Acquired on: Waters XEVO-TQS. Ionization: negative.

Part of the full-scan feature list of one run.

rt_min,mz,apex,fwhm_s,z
2.79,451.006,3.1e6,84,-
2.79,314.718,2.7e6,21,-
2.79,312.606,2.4e6,87,-
2.79,256.526,2.4e6,29,-
2.79,254.542,2.1e6,24,-
2.83,212.545,1.2e7,53,-
2.83,212.737,1.1e7,55,-
2.83,141.289,1.1e7,55,-
2.83,140.521,9.3e6,53,-
2.83,151.085,8.1e6,24,-
2.83,256.398,3.1e6,84,-
2.83,337.316,2.1e6,21,-
2.83,478.787,1.8e6,29,-
2.83,305.244,1.5e6,21,-
2.87,215.042,1.2e7,58,-
2.87,213.057,9.6e6,50,-
2.87,215.106,8.9e6,55,-
2.87,214.338,8.3e6,58,-
2.87,150.765,7.1e6,47,-
2.87,178.550,5.7e6,84,-
2.87,150.637,5.5e6,95,-
2.87,256.462,3.8e6,29,-
2.87,201.342,2.5e6,21,-
2.87,150.445,2.0e6,21,-
2.87,207.360,1.7e6,32,-
2.92,123.363,5.9e6,69,-
2.92,215.234,4.6e6,29,-
2.92,298.522,3.6e6,34,-
2.92,141.417,2.8e6,24,-
2.92,298.650,2.7e6,26,-
2.92,301.851,2.2e6,32,-
2.92,338.533,2.1e6,13,-
2.92,218.947,2.1e6,24,-
2.92,178.422,1.8e6,18,-
2.92,339.557,1.7e6,29,-
2.92,115.360,1.6e6,21,-
2.92,305.884,1.5e6,29,-
2.96,212.993,1.1e7,58,-
2.96,212.481,1.0e7,55,-
2.96,214.402,1.0e7,55,-
